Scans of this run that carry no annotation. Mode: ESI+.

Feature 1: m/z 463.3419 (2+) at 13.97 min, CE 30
71.0860=63,
73.0289=19,
80.0547=16,
85.1014=71,
87.0442=24,
89.0598=100,
102.0675=16,
124.0806=13,
133.0859=56,
141.1636=10,
177.1121=23,
206.1333=8,
221.1386=10,
228.1464=9,
347.2172=15,
376.2378=17,
693.4270=8,
710.4534=27

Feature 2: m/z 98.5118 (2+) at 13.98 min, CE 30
55.9350=13,
56.9429=23,
57.9355=53,
67.7859=39,
67.7899=100,
72.9376=39,
81.0701=57,
83.4905=12,
90.9475=18,
112.7157=14,
131.9744=17,
159.1032=14

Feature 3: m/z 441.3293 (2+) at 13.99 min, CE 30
71.0860=65,
73.0289=20,
80.0547=16,
85.1013=66,
87.0442=21,
89.0598=100,
102.0675=17,
124.0805=10,
133.0858=59,
141.1638=9,
177.1121=24,
228.1464=13,
325.2041=15,
354.2249=23,
354.7267=8,
362.7384=8,
649.4003=8,
666.4269=21

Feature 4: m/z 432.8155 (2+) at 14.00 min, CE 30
71.0860=66,
73.0289=21,
80.0548=15,
85.1013=64,
87.0442=25,
89.0598=100,
102.0675=15,
115.0753=15,
117.0910=11,
133.0858=58,
177.1122=26,
199.1252=10,
206.1331=10,
221.1383=12,
228.1465=15,
325.2043=11,
354.2257=9,
666.4279=12

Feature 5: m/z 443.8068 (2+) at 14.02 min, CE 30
67.8479=10,
71.0860=54,
85.1014=59,
89.0597=30,
103.0757=9,
133.0858=17,
141.1638=10,
165.0914=10,
166.0907=8,
210.1169=10,
217.1244=11,
239.1376=8,
336.1953=9,
365.2168=13,
671.3821=100,
672.3862=35,
729.4247=28,
730.4307=9

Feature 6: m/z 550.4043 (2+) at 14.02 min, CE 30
87.0442=17,
89.0596=30,
99.0804=11,
101.0597=13,
115.0754=21,
117.0909=100,
133.0859=18,
157.1224=7,
175.1328=46,
177.1122=7,
233.1748=22,
253.1643=6,
291.2161=8,
407.2996=6,
676.4834=7,
734.5240=11,
792.5693=16,
850.6144=11

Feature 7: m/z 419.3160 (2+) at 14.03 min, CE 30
59.0498=20,
71.0860=67,
73.0289=18,
80.0547=16,
85.1014=68,
87.0442=23,
89.0598=100,
99.1168=8,
102.0675=17,
124.0807=10,
133.0859=61,
177.1121=22,
206.1334=9,
221.1384=10,
250.1593=9,
303.1911=13,
332.2118=26,
622.4008=17

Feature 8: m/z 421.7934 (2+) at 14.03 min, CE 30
59.0498=18,
71.0860=72,
85.1014=71,
89.0598=36,
99.1169=9,
103.0753=10,
133.0859=23,
177.1124=9,
188.1032=10,
210.1161=9,
217.1242=9,
232.1297=11,
314.1813=10,
343.2029=17,
627.3564=100,
628.3601=26,
685.3981=41,
686.4026=14

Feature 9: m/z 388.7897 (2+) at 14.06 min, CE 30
57.0705=56,
59.0498=17,
71.0860=66,
73.0290=22,
80.0547=16,
85.1014=64,
87.0441=19,
89.0598=100,
102.0676=12,
124.0806=12,
133.0859=55,
177.1122=26,
199.1255=12,
221.1381=7,
228.1467=13,
281.1787=9,
310.1975=8,
561.3469=7

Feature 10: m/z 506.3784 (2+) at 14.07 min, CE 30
71.0861=10,
85.1015=12,
87.0442=21,
89.0599=30,
99.0806=11,
101.0598=9,
101.0962=7,
105.0696=9,
115.0755=19,
117.0910=100,
118.0944=7,
133.0859=8,
175.1330=48,
233.1750=29,
291.2175=11,
349.2584=7,
704.5164=7,
762.5560=8

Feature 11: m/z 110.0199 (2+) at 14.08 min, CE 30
62.2459=19,
68.2688=100,
97.4255=69,
128.5031=20,
171.7231=21,
179.3026=23

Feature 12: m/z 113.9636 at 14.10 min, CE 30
54.6386=9,
55.5061=9,
62.8485=9,
66.2787=10,
67.7836=100,
78.0928=9,
82.9652=10,
87.5865=11,
90.6441=11,
93.8957=9,
97.4212=19,
97.4278=28,
104.4786=11

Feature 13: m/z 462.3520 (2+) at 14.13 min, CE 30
67.8598=10,
71.0860=16,
85.1012=16,
87.0441=18,
89.0597=24,
99.0804=10,
101.0960=6,
108.0855=7,
115.0753=14,
117.0909=100,
133.0858=14,
175.1327=50,
177.1120=5,
204.1538=9,
233.1746=31,
291.2159=9,
445.3251=11,
652.4128=8

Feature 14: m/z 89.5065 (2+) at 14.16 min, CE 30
55.9351=5,
67.9118=3,
72.9376=28,
74.9980=6,
75.4964=4,
77.9990=6,
84.0031=3,
86.5056=7,
87.0041=85,
87.5055=4,
96.0093=17,
98.5120=25,
108.9583=15,
112.9667=6,
113.9637=100,
115.9641=5,
131.9742=66,
154.9902=16

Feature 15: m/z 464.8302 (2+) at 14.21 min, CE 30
71.0860=15,
81.0314=44,
85.1014=20,
89.0598=16,
117.0909=100,
157.1035=17,
175.1327=38,
186.1238=50,
215.1454=21,
233.1754=18,
244.1661=19,
389.2500=20,
447.2939=17,
563.3800=16,
621.4202=34,
679.4607=50,
680.4577=18,
737.5015=45

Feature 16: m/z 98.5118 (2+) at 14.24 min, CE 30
50.3353=10,
55.9351=11,
56.9428=43,
57.9354=53,
64.9524=12,
67.8591=100,
72.9375=86,
81.0703=33,
87.0042=23,
90.9478=47,
113.9635=27,
131.9738=18,
182.6630=11

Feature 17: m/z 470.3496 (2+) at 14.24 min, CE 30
71.0860=79,
72.0893=20,
85.1014=87,
86.1046=26,
87.0442=15,
89.0598=100,
90.0630=22,
99.1168=10,
103.0753=10,
133.0859=36,
134.0893=8,
141.1637=15,
177.1121=22,
178.1153=12,
254.1680=9,
312.2103=9,
313.2122=12,
453.3690=83

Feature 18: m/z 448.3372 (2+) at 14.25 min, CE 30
68.2827=10,
71.0860=77,
73.0288=20,
80.0548=13,
85.1013=84,
87.0442=27,
89.0597=100,
102.0677=17,
103.0755=9,
124.0809=9,
133.0858=63,
141.1635=14,
177.1122=33,
191.1062=9,
206.1329=15,
250.1594=15,
361.2333=20,
680.4429=19

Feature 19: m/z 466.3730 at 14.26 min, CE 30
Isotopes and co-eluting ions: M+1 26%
57.0705=56,
59.0497=7,
71.0860=72,
85.1013=72,
87.0441=11,
89.0597=100,
97.0648=11,
99.1167=9,
101.0596=62,
115.0753=44,
133.0859=14,
141.1637=15,
177.1121=16,
233.1386=7,
235.1543=6,
294.3155=21,
312.3258=6,
466.3772=80

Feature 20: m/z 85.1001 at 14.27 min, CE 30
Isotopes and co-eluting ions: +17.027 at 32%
64.1352=14,
67.9785=100

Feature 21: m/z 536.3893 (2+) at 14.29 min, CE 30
85.1014=100,
87.0441=39,
89.0598=98,
97.4257=14,
99.1167=13,
101.0597=52,
103.0752=9,
115.0748=10,
117.0909=55,
133.0859=63,
141.1639=20,
175.1329=12,
177.1119=16,
221.1390=9,
299.0618=13,
429.3174=12,
798.5043=35,
856.5443=28

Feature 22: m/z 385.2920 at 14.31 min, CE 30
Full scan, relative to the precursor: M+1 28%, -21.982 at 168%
385.1885=1,
385.2923=100,
385.3746=1,
385.3958=1

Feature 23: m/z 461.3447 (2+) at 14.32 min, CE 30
69.0703=6,
87.0441=22,
97.0647=19,
99.0803=13,
101.0961=8,
108.0858=7,
115.0753=100,
116.0785=5,
117.0910=47,
157.1221=10,
165.0910=5,
173.1172=6,
175.1329=29,
204.1540=5,
233.1747=20,
262.1947=6,
269.7016=5,
291.2169=8

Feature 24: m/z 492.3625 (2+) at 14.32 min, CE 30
71.0860=73,
73.0288=10,
85.1013=93,
87.0441=29,
89.0598=100,
99.1168=11,
101.0597=9,
117.0909=17,
131.0700=6,
133.0858=57,
141.1638=18,
177.1121=17,
221.1388=6,
693.4262=10,
710.4524=37,
711.4548=12,
768.4945=21,
769.4991=7

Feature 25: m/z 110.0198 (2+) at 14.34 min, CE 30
62.0470=18,
67.8648=59,
67.8690=100,
68.1717=17,
73.3599=16,
87.6706=16,
95.8434=19,
97.4213=35,
97.4279=50,
198.3194=18

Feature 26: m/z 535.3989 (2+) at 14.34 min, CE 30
87.0442=13,
89.0597=14,
99.0803=8,
101.0596=16,
101.0961=6,
108.0857=6,
115.0753=16,
117.0909=100,
175.1328=49,
233.1747=29,
291.2169=12,
299.0610=6,
349.2580=7,
407.2994=7,
704.5114=6,
762.5546=11,
820.6029=12,
878.6311=6

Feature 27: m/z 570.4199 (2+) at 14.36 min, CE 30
83.0858=2,
85.1013=44,
87.0441=4,
89.0597=33,
99.1168=5,
103.0752=3,
117.0911=4,
133.0858=24,
141.1637=8,
161.0805=2,
177.1121=7,
205.1073=5,
249.1331=3,
327.2014=11,
355.1964=8,
525.4001=2,
553.4366=3,
570.4204=100

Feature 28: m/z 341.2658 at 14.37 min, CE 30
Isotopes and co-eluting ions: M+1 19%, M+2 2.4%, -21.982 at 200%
341.1805=1,
341.2661=100,
341.3536=1

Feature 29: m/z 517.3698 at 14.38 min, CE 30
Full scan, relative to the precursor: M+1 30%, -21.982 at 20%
59.0497=1,
517.3708=100

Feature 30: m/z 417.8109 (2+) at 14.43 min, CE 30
59.0498=53,
67.9392=33,
71.0860=69,
73.0288=8,
80.0546=7,
83.0856=7,
85.1014=57,
87.0440=20,
89.0598=100,
97.4244=15,
99.1167=10,
100.1120=7,
117.0907=11,
133.0860=48,
177.1123=24,
561.3478=10,
578.3734=9,
636.4196=9

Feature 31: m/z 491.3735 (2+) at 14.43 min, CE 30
87.0442=16,
97.4238=5,
99.0804=9,
101.0595=6,
101.0962=7,
108.0857=9,
115.0754=15,
117.0910=100,
118.0942=5,
157.1224=6,
165.0908=6,
175.1329=52,
204.1543=6,
233.1748=28,
262.1961=7,
291.2165=10,
349.2594=6,
407.2993=6

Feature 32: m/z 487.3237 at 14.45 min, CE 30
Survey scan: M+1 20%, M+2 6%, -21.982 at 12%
59.0497=5,
68.0527=9,
68.0566=3,
100.0517=2,
111.0842=2,
187.0366=3,
206.0577=5,
291.2881=2,
338.3376=2,
341.3464=2,
487.3178=100

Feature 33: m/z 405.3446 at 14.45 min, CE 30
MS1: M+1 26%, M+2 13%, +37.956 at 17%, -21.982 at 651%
405.2353=1,
405.3449=100

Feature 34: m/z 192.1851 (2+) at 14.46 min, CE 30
57.0705=37,
67.7781=26,
71.0860=18,
85.1014=5,
86.0966=29,
97.4233=13,
97.4296=5,
108.0915=12,
114.0917=4,
128.1069=34,
135.1139=3,
145.1336=70,
146.1367=5,
149.0230=6,
171.1121=4,
192.1853=100,
201.1907=9,
212.6986=10

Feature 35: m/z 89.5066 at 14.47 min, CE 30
55.9350=8,
57.9355=2,
71.9297=2,
71.9407=3,
72.9376=36,
74.9979=6,
77.9990=5,
84.0031=3,
87.0041=100,
88.0043=2

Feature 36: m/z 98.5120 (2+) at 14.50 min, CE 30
52.1375=17,
56.9428=66,
57.9352=50,
70.6468=18,
72.9342=18,
72.9376=100,
81.0702=50,
90.9479=27,
113.9636=27,
154.6120=19,
155.1553=17

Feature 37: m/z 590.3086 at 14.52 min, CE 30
59.0497=2,
124.0756=5,
180.1018=39,
273.1601=5,
299.1392=10,
301.1548=100,
303.1704=29,
466.2337=24,
467.2370=2

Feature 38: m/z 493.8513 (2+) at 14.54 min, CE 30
81.0312=45,
115.0755=16,
117.0910=100,
157.1033=18,
175.1330=41,
186.1238=62,
215.1447=30,
233.1749=20,
244.1655=25,
389.2502=24,
447.2922=20,
563.3762=17,
621.4214=24,
679.4598=49,
680.4677=20,
737.5021=58,
738.5029=19,
795.5440=30

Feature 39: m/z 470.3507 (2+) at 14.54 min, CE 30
68.5920=9,
71.0860=64,
80.0549=7,
85.1013=76,
87.0442=16,
89.0597=100,
99.1166=11,
117.0909=24,
133.0858=53,
141.1636=11,
177.1118=18,
221.1385=6,
591.3575=18,
608.3821=21,
649.4011=6,
666.4241=23,
667.4312=7,
724.4668=10

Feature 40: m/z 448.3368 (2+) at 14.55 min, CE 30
71.0860=72,
85.1013=73,
87.0442=13,
89.0597=100,
97.4229=10,
99.1169=10,
117.0912=13,
133.0857=53,
141.1636=8,
177.1121=13,
221.1385=6,
547.3339=20,
564.3589=18,
565.3625=6,
605.3735=8,
622.4019=22,
623.4036=7,
680.4424=10

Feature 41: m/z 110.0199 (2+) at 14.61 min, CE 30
50.4297=21,
52.5593=19,
58.1626=20,
60.0003=21,
67.8120=93,
67.8162=100,
80.7775=22,
88.2764=18,
96.0052=19,
97.4270=76,
130.7841=18

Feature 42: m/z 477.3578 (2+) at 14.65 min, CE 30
67.8793=25,
71.0860=70,
73.0287=7,
85.1013=84,
87.0441=100,
89.0597=88,
97.4228=12,
99.1169=10,
115.0754=9,
117.0910=58,
118.0942=9,
133.0858=46,
141.1638=13,
175.1324=20,
177.1123=12,
233.1737=10,
680.4440=22,
738.4830=13

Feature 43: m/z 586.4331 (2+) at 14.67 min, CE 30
87.0442=26,
89.0596=19,
97.4256=9,
99.0805=13,
101.0598=17,
101.0960=8,
115.0754=33,
117.0910=100,
133.0859=19,
157.1226=9,
175.1329=55,
233.1748=31,
291.2173=8,
349.2577=8,
748.5396=7,
806.5822=12,
864.6289=13,
922.6620=10

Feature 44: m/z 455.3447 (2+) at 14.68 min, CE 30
71.0860=82,
80.0547=7,
85.1014=81,
87.0442=24,
89.0598=100,
97.4213=13,
97.4281=13,
99.1167=13,
101.0598=7,
117.0911=19,
133.0858=52,
141.1639=13,
145.1335=9,
177.1119=16,
410.3799=17,
619.3909=8,
636.4157=20,
694.4622=8

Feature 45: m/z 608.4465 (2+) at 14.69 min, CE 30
87.0442=36,
89.0598=43,
97.0651=11,
97.4227=11,
99.0805=13,
101.0596=20,
101.0961=12,
115.0753=56,
117.0910=100,
133.0856=22,
157.1224=11,
175.1328=54,
177.1123=10,
233.1745=32,
237.0762=11,
291.2166=12,
850.6151=10,
908.6495=16

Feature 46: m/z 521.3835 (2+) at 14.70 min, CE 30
73.0288=9,
85.1013=70,
87.0440=27,
89.0597=100,
99.1169=9,
101.0597=8,
102.0675=8,
117.0910=36,
133.0858=47,
141.1639=16,
177.1120=18,
264.2684=36,
265.2713=43,
693.4233=9,
710.4509=22,
711.4546=11,
768.4963=23,
826.5284=10

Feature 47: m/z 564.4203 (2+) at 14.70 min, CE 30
87.0442=24,
89.0597=20,
99.0803=12,
101.0596=19,
101.0959=7,
108.0856=7,
115.0753=30,
117.0909=100,
118.0944=6,
133.0862=6,
157.1224=7,
175.1328=47,
233.1749=24,
291.2174=11,
407.2993=5,
762.5519=5,
820.5969=8,
878.6332=9

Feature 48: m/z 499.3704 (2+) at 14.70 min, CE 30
71.0860=79,
73.0289=10,
85.1013=93,
87.0441=29,
89.0597=100,
99.1168=12,
117.0909=25,
124.0806=7,
131.0702=7,
133.0858=60,
141.1637=19,
177.1121=14,
649.4014=10,
666.4263=30,
667.4295=12,
724.4691=25,
725.4714=13,
782.5079=11

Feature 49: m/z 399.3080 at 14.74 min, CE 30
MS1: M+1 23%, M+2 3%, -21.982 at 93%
399.1990=1,
399.3080=100,
399.4164=1

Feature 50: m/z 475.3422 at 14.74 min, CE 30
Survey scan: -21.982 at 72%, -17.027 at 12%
57.0341=26,
59.0498=100,
69.0704=4,
75.0444=4,
87.0441=95,
88.0475=3,
97.0648=14,
99.0803=10,
101.0960=6,
115.0753=54,
117.0909=22,
157.1226=5,
159.1381=3,
173.1171=3,
175.1327=13,
203.1279=6,
221.1376=3,
233.1748=7

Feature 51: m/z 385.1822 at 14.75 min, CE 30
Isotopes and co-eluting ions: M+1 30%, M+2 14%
55.9351=3,
72.9375=3,
90.9474=2,
138.9840=2,
149.0053=2,
164.9994=4,
165.0358=2,
165.9708=2,
183.9824=2,
201.0359=2,
213.0187=2,
213.0363=2,
227.0529=2,
275.0739=2,
338.3416=2,
381.1502=2,
383.1681=5,
385.1824=100

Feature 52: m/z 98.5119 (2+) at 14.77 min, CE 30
56.9429=39,
57.9352=19,
63.0123=16,
71.1132=17,
72.9375=100,
81.0702=24,
90.9479=34,
113.9637=30,
145.6800=21,
158.2328=19,
158.7949=18,
160.2155=18

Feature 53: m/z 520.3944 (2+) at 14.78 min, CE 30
87.0442=20,
97.4222=6,
99.0803=9,
101.0960=6,
108.0855=8,
115.0752=23,
117.0909=100,
137.1067=6,
157.1222=7,
175.1327=57,
204.1543=11,
233.1747=34,
264.2686=40,
291.2166=14,
349.2582=8,
407.3015=5,
732.5420=7,
790.5856=6

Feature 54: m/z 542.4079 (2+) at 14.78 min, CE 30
85.1012=5,
87.0441=22,
89.0595=14,
99.0803=10,
101.0597=10,
101.0960=7,
108.0858=6,
115.0751=24,
117.0909=100,
133.0857=8,
175.1327=52,
176.1363=7,
204.1536=8,
233.1750=30,
291.2161=6,
407.2987=6,
524.5039=12,
776.5696=8

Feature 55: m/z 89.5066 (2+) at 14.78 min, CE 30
55.9350=6,
71.9297=3,
72.0812=4,
72.9375=27,
74.9978=3,
75.4964=3,
77.9987=4,
86.5056=3,
87.0041=78,
96.0091=15,
98.5120=24,
99.9477=3,
108.9583=17,
110.0199=7,
113.9636=100,
115.9638=3,
131.9741=60,
154.9900=16

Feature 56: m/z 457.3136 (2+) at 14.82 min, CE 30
71.0860=1,
85.1013=1,
88.6180=1,
97.3081=1,
109.7468=1,
115.0365=1,
224.3087=1,
243.9689=1,
352.1166=1,
405.5367=1,
426.0046=1,
457.3115=100,
540.5692=1,
583.3255=1

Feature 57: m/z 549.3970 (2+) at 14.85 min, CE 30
87.0441=100,
88.0475=6,
89.0599=7,
97.4240=5,
99.0804=5,
101.0594=4,
101.0963=4,
107.0492=3,
115.0751=9,
117.0909=21,
145.0859=3,
147.1018=2,
157.1231=3,
175.1323=12,
203.1281=10,
233.1738=5,
261.1690=3,
762.5583=3

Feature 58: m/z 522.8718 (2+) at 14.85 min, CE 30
81.0315=35,
87.0443=18,
89.0597=19,
115.0752=22,
117.0909=100,
175.1328=38,
186.1239=53,
215.1457=19,
244.1660=23,
389.2506=24,
621.4189=26,
679.4564=38,
737.5013=62,
738.5007=19,
795.5406=62,
796.5403=26,
853.5845=34,
854.5809=21

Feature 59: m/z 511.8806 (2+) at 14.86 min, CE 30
71.0859=18,
85.1013=19,
87.0441=45,
89.0596=30,
97.4224=9,
99.0803=16,
101.0598=21,
101.0960=11,
108.0854=16,
115.0753=30,
117.0909=100,
133.0857=24,
157.1224=12,
175.1326=56,
204.1537=11,
233.1750=37,
291.2156=10,
495.3900=12

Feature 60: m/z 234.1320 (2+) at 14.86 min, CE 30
57.0704=30,
67.0548=7,
68.3016=14,
71.0861=24,
81.0702=14,
83.0858=8,
85.1014=11,
95.0854=18,
97.4227=5,
109.1011=6,
113.9637=13,
116.9634=6,
131.9741=8,
134.9735=5,
157.9889=5,
164.9844=50,
188.0003=100,
189.0024=5

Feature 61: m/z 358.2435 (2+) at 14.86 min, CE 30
57.0705=100,
71.0860=83,
81.0701=42,
83.0858=38,
85.1012=56,
95.0853=60,
97.4266=52,
109.1012=30,
146.9737=24,
164.9842=96,
239.2362=28,
313.2740=58,
329.1774=44,
347.1893=58,
385.2025=29,
403.2130=98,
459.2392=38,
477.2501=41

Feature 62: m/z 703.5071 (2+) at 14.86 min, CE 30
97.0645=10,
99.0802=12,
101.0595=13,
110.0360=15,
115.0753=36,
117.0909=100,
133.0859=43,
149.0233=9,
157.1225=9,
175.1327=54,
177.1122=15,
184.0732=22,
193.0494=17,
206.0577=12,
233.1750=23,
237.0758=9,
703.5065=23,
1040.7244=9

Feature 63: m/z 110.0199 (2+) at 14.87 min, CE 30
62.8667=93,
64.1872=83,
64.8534=78,
143.1879=91,
209.5632=100

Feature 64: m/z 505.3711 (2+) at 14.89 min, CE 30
87.0441=87,
97.4254=22,
99.0805=10,
101.0596=41,
101.0964=11,
115.0755=17,
117.0910=100,
118.0946=9,
157.1222=9,
175.1328=50,
203.1262=7,
233.1747=25,
291.2173=8,
407.2980=8,
702.4961=9,
760.5422=17,
771.9606=9,
818.5782=14

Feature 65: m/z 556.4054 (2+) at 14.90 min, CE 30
85.1013=24,
87.0442=77,
89.0598=43,
99.0804=18,
101.0597=10,
101.0963=10,
108.0859=10,
115.0756=47,
117.0910=100,
131.0704=41,
133.0858=20,
157.1226=13,
175.1326=48,
204.1542=10,
233.1746=38,
262.1963=10,
291.2165=12,
371.2274=12

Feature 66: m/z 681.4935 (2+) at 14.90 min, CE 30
97.4241=10,
99.0805=13,
101.0599=16,
110.0362=16,
115.0753=38,
117.0910=100,
133.0858=33,
157.1228=14,
175.1330=51,
177.1117=12,
193.0495=14,
206.0573=13,
233.1752=26,
291.2176=11,
681.4958=18,
938.6528=9,
996.7100=10,
1054.7405=9

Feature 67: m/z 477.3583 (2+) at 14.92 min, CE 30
69.0704=13,
71.0860=71,
85.1015=83,
87.0442=25,
89.0598=100,
97.4258=45,
99.1170=15,
117.0911=21,
133.0861=76,
141.1633=16,
177.1128=18,
209.8586=9,
259.0468=8,
301.1510=8,
440.8116=9,
547.3295=23,
564.3575=13,
622.4019=26

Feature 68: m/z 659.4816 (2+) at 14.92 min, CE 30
99.0803=14,
101.0596=17,
101.0961=9,
110.0363=16,
115.0754=40,
117.0910=100,
133.0861=30,
157.1222=12,
175.1328=61,
177.1121=8,
193.0495=9,
233.1747=32,
237.0758=8,
291.2165=10,
836.5864=6,
894.6304=7,
952.6723=11,
1010.7081=8

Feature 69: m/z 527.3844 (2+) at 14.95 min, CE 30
85.1012=9,
87.0441=100,
89.0598=18,
97.4231=5,
99.0800=6,
115.0753=12,
117.0911=26,
133.0858=7,
175.1329=8,
177.1118=5,
203.1277=7,
233.1748=10,
327.1995=7,
335.2190=3,
510.4087=8,
718.5237=4,
757.1709=4,
772.3536=3

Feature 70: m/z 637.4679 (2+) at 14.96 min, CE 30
89.0597=24,
97.0647=8,
99.0803=10,
101.0597=17,
101.0961=8,
110.0364=8,
115.0753=35,
117.0909=100,
133.0857=19,
175.1329=53,
193.0493=9,
233.1748=25,
291.2161=10,
637.4651=10,
850.6033=10,
908.6418=14,
966.6880=10,
1024.7343=6

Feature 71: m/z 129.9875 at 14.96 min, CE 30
50.8596=37,
57.1746=42,
62.1528=32,
68.7769=100,
68.7803=68,
97.4212=34,
97.4269=55

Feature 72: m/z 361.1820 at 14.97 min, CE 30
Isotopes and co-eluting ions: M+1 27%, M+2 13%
55.9350=2,
70.9581=1,
72.9378=3,
90.9478=2,
104.8695=1,
108.9581=1,
165.9710=2,
183.9817=2,
189.1017=1,
192.9924=1,
213.0361=2,
215.0521=2,
227.0358=2,
241.0505=2,
309.1297=1,
357.1517=4,
359.1664=9,
361.1824=100

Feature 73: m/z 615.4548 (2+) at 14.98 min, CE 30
87.0441=28,
89.0598=24,
97.4273=14,
99.0803=9,
101.0598=15,
101.0963=7,
115.0753=28,
117.0910=100,
118.0945=8,
133.0857=22,
175.1332=44,
233.1743=26,
291.2157=9,
349.2589=8,
407.3002=10,
615.4622=30,
864.6263=7,
922.6610=12

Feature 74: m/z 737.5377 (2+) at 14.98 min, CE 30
110.0362=39,
115.0753=61,
117.0909=100,
133.0858=47,
149.0233=14,
157.1222=28,
159.1379=9,
175.1328=59,
177.1119=22,
193.0494=30,
206.0576=19,
233.1750=35,
237.0770=15,
281.1011=10,
284.7072=9,
291.2167=13,
302.0788=9,
325.1274=9

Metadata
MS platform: Thermo Scientific Q Exactive Plus
